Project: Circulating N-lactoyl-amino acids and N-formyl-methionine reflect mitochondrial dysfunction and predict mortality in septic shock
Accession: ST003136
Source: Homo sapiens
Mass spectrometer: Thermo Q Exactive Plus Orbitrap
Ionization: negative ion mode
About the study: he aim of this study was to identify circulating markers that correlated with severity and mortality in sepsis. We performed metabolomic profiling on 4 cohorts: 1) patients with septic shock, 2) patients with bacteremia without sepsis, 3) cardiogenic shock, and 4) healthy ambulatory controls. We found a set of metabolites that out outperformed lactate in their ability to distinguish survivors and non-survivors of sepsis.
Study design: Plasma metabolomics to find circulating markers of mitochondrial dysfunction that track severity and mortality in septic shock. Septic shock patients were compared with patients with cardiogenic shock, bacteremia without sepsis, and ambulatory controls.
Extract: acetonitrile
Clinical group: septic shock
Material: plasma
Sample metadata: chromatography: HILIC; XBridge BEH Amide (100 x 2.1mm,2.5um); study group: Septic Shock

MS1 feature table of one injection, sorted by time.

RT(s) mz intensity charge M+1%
352 174.037 2.0e5 - -
352 701.023 1.9e5 - -
352 345.004 1.7e5 - -
353 140.996 5.2e5 - -
353 305.196 4.4e5 - -
353 907.050 2.9e5 - -
353 407.045 2.7e5 - -
353 387.275 2.4e5 - -
353 962.049 2.0e5 - -
353 686.018 1.7e5 - -
353 109.986 1.4e5 - -
354 128.035 1.3e6 - -
354 370.011 1.2e6 - -
354 495.056 1.1e6 - -
354 395.116 8.1e5 - -
354 801.087 7.9e5 - -
354 577.059 7.3e5 - -
354 477.119 5.4e5 - -
354 228.062 4.6e5 - -
354 146.059 4.6e5 - -
354 125.036 3.9e5 - -
354 559.122 3.8e5 - -
354 825.048 3.6e5 - -
354 223.133 3.4e5 - -
354 883.090 3.3e5 - -
354 387.283 2.5e5 - -
354 659.062 2.4e5 - -
354 673.028 1.9e5 - -
354 229.044 1.6e5 - -
356 210.050 8.7e5 - -
356 661.042 6.9e5 - -
356 743.045 6.0e5 - -
356 141.002 4.8e5 - -
356 223.029 4.3e5 - -
356 106.986 4.0e5 - -
356 579.039 3.3e5 - -
356 619.020 2.7e5 - -
356 109.041 2.3e5 - -
356 362.982 2.1e5 - -
356 124.006 1.7e5 - -
356 927.968 1.4e5 - -
356 122.025 1.4e5 - -
356 699.000 1.1e5 - -
357 318.068 9.2e5 - -
357 258.047 8.8e5 - -
357 140.998 8.6e5 - -
357 176.044 5.0e5 - -
357 340.051 4.5e5 - -
357 400.072 4.5e5 - -
357 96.009 3.0e5 - -
357 275.097 2.9e5 - -
357 305.052 2.4e5 - -
357 564.077 2.2e5 - -
357 335.034 1.7e5 - -
358 599.064 3.6e5 - -
358 422.054 3.2e5 - -
358 293.034 2.3e5 - -
358 123.048 8.2e4 - -
359 271.052 1.2e6 - -
359 141.008 1.1e6 - -
359 435.058 9.8e5 - -
359 517.061 6.4e5 - -
359 350.045 6.2e5 - -
359 268.042 5.7e5 - -
359 141.040 5.5e5 - -
359 432.048 5.5e5 - -
359 211.030 3.2e5 - -
359 514.050 2.9e5 - -
359 212.075 2.6e5 - -
359 681.066 2.5e5 - -
359 238.076 2.3e5 - -
359 482.074 2.3e5 - -
359 504.057 2.1e5 - -
359 596.054 1.8e5 - -
359 235.032 1.6e5 - -
359 116.072 1.6e5 - -
359 292.011 1.5e5 - -
359 115.076 1.5e5 - -
360 377.055 4.7e5 - -
360 459.059 2.9e5 - -
360 873.984 2.6e5 - -
360 114.020 2.4e5 - -
360 147.030 2.0e5 - -
360 320.078 1.7e5 - -
360 541.061 1.6e5 - -
361 295.052 6.4e5 - -
361 113.036 3.5e5 - -
361 308.031 2.3e5 - -
361 108.007 1.9e5 - -
361 253.031 1.9e5 - -
363 357.042 6.7e5 - -
363 401.055 2.9e5 - -
363 439.045 2.8e5 - -
363 154.012 2.3e5 - -
363 223.005 2.3e5 - -
363 386.771 2.3e5 - -
363 639.955 1.7e5 - -
363 329.988 1.6e5 - -
363 126.017 1.4e5 - -
364 319.052 5.3e5 - -
